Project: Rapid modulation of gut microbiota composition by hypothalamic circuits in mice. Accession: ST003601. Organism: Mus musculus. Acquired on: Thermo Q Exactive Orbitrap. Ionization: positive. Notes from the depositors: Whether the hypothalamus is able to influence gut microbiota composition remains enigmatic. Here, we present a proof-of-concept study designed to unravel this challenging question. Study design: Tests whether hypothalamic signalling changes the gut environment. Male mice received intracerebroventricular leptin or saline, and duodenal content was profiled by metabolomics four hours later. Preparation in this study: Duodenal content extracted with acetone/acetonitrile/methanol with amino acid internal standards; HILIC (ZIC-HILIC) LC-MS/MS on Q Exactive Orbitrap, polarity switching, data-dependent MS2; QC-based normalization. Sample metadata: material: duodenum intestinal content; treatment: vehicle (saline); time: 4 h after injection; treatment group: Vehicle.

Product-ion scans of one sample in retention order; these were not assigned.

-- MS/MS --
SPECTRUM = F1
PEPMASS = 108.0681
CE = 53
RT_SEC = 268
质荷比	相对强度
62.9997	999
94.0826	567

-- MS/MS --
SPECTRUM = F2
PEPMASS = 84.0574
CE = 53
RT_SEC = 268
质荷比	相对强度
52.2893	297
56.0497	999
56.1799	301
64.6121	289
74.7779	318

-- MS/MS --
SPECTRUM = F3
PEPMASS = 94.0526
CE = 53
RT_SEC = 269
质荷比	相对强度
52.0187	999
59.4830	726
63.2856	664
66.2512	698
66.5275	839
72.0370	719
86.3538	813

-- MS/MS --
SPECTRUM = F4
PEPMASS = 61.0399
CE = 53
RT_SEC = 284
质荷比	相对强度
61.0400	999
61.0845	79

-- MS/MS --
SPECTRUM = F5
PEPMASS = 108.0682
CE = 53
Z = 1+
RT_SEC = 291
质荷比	相对强度
56.0617	365
62.9998	859
69.9396	381
92.0037	999

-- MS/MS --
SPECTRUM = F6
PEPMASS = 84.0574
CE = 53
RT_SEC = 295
质荷比	相对强度
51.6191	660
53.2160	397
56.0498	999
61.2249	472
63.1164	505
65.1729	481
66.2077	497

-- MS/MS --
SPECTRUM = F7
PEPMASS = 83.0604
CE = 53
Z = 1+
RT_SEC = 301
质荷比	相对强度
53.9771	324
83.0604	999

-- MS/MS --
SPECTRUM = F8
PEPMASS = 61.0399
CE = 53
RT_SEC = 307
质荷比	相对强度
55.6982	20
58.6432	22
59.3789	25
59.4361	19
61.0400	999

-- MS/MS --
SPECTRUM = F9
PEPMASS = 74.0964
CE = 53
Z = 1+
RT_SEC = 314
质荷比	相对强度
52.8044	27
74.0965	999

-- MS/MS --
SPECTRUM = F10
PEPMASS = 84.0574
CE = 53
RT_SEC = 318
质荷比	相对强度
53.0028	308
56.0499	999

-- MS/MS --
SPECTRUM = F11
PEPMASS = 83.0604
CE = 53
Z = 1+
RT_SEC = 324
质荷比	相对强度
56.0498	999

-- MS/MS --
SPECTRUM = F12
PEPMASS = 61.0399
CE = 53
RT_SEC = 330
质荷比	相对强度
61.0400	999
61.0845	97

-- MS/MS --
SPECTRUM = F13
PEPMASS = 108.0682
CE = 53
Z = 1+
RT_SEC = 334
质荷比	相对强度
57.0870	499
63.0000	988
79.0911	646
92.0002	999

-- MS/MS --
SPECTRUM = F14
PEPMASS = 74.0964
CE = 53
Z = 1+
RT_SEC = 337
质荷比	相对强度
59.4196	27
74.0965	999

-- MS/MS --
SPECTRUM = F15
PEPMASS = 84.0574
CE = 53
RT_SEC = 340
质荷比	相对强度
51.9854	370
53.0025	731
56.0499	999

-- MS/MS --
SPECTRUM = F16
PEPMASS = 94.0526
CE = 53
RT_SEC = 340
质荷比	相对强度
52.0185	215
83.4917	220
92.0013	999

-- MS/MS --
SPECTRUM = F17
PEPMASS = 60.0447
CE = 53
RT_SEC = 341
质荷比	相对强度
60.0447	186
60.0811	999

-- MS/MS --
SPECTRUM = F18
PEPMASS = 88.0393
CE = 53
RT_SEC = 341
质荷比	相对强度
71.0129	999
88.0391	220

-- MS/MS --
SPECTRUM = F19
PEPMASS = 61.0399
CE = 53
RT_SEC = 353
质荷比	相对强度
53.9619	21
57.4712	23
61.0400	999

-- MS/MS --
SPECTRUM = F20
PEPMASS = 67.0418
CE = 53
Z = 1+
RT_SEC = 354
质荷比	相对强度
55.4821	999

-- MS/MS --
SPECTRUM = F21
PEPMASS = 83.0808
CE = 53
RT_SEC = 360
质荷比	相对强度
65.1390	999

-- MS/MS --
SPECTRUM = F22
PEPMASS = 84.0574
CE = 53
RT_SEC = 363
质荷比	相对强度
53.0023	797
56.0497	999

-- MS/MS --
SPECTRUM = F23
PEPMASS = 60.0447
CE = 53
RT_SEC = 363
质荷比	相对强度
53.6933	44
55.8954	43
57.9836	43
60.0447	999

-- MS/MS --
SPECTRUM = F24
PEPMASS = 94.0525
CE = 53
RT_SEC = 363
质荷比	相对强度
52.0186	757
55.7907	577
78.5730	753
85.4353	736
92.0020	999

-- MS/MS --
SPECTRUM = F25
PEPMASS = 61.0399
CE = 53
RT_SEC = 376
质荷比	相对强度
50.0347	13
51.8072	14
61.0400	999

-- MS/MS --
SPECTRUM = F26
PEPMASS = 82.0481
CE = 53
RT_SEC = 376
质荷比	相对强度
55.0376	999
82.0479	708

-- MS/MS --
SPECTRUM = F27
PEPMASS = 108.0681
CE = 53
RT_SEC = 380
质荷比	相对强度
62.9997	999
80.0496	915

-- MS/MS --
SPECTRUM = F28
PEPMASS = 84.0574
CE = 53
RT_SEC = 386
质荷比	相对强度
53.0026	519
56.0498	999

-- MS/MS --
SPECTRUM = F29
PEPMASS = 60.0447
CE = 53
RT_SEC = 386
质荷比	相对强度
52.4611	26
60.0447	999

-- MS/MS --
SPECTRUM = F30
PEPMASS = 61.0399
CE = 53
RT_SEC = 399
质荷比	相对强度
51.1690	11
52.8412	11
56.2862	10
61.0400	999

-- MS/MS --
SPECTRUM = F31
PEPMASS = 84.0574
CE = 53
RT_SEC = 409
质荷比	相对强度
53.0026	679
55.5701	346
56.0499	999
58.2664	358
63.3309	438
64.3289	414
76.7742	387
81.2829	439

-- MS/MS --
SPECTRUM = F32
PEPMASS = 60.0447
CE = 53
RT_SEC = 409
质荷比	相对强度
55.4028	22
57.5939	21
60.0448	999

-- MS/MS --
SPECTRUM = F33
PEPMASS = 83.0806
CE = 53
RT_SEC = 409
质荷比	相对强度
59.0288	999
67.5695	950
68.1051	868
76.8354	890

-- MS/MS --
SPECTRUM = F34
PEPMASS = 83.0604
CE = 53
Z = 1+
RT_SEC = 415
质荷比	相对强度
74.0965	999

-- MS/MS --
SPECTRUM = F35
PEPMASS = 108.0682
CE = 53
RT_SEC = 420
质荷比	相对强度
63.0001	999
79.0107	377
99.1020	431

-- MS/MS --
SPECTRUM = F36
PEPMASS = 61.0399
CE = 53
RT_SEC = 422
质荷比	相对强度
52.0921	11
61.0400	999

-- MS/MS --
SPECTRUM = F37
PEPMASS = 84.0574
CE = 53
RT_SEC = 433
质荷比	相对强度
53.0026	404
56.0499	999

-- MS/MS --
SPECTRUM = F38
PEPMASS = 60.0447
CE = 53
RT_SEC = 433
质荷比	相对强度
56.9421	19
60.0447	999

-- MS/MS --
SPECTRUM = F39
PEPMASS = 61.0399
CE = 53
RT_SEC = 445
质荷比	相对强度
61.0400	999
61.0845	44

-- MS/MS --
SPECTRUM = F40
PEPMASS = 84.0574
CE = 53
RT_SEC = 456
质荷比	相对强度
53.0025	493
56.0498	999
70.0571	295

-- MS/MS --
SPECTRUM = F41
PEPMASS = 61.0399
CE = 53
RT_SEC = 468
质荷比	相对强度
52.8996	6
61.0400	999

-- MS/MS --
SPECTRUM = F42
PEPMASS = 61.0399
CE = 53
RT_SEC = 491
质荷比	相对强度
61.0400	999
61.0845	704

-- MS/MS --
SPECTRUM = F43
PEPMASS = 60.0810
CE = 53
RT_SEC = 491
质荷比	相对强度
60.0447	22
60.0812	999

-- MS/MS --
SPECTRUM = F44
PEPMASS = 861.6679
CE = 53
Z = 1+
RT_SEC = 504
质荷比	相对强度
60.0811	444
86.0966	12
92.0038	14
104.1071	999
861.6696	358

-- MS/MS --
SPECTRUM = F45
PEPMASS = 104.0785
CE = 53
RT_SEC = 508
质荷比	相对强度
58.0655	263
59.0733	52
60.0811	999

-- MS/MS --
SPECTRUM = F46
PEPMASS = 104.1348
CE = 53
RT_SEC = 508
质荷比	相对强度
58.0655	259
59.0733	53
60.0811	999

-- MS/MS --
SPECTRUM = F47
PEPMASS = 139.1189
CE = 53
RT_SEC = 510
质荷比	相对强度
92.1104	999
139.1194	32

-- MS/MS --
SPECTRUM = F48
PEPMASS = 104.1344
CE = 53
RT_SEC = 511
质荷比	相对强度
58.0655	267
59.0733	50
60.0811	999

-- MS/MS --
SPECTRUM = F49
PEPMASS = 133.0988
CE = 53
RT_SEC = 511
质荷比	相对强度
86.0965	219
87.0999	999
92.1104	17

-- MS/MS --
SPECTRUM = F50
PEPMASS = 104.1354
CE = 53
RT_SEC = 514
质荷比	相对强度
58.0655	258
59.0733	55
60.0811	999

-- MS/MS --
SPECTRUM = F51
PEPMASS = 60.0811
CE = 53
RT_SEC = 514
质荷比	相对强度
60.0447	65
60.0811	999

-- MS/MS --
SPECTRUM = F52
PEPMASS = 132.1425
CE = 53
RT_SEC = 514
质荷比	相对强度
86.0965	999

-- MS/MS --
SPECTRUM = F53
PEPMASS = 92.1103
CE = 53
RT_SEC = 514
质荷比	相对强度
52.0186	248
56.0126	285
89.9820	141
92.1104	999

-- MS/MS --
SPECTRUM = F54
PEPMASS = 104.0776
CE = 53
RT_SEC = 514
质荷比	相对强度
58.0655	265
59.0733	51
60.0811	999

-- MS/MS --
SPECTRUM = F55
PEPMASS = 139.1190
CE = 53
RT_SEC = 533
质荷比	相对强度
60.0569	16
61.0647	23
74.0868	184
92.1104	999
139.1196	24

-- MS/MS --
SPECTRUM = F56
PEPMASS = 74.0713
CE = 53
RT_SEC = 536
质荷比	相对强度
57.0451	999
74.0714	396

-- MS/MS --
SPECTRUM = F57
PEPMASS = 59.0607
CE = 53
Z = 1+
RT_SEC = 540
质荷比	相对强度
51.3419	999
54.3820	936

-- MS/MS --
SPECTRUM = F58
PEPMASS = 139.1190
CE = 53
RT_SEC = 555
质荷比	相对强度
55.0656	24
74.0867	122
92.0043	43
92.1103	999

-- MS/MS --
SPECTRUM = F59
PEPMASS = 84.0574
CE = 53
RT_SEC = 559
质荷比	相对强度
56.0499	999
60.9135	433
69.0741	503

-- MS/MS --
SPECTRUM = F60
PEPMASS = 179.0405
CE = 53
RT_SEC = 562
质荷比	相对强度
92.0027	476
121.0649	999
136.0217	639
147.1468	292
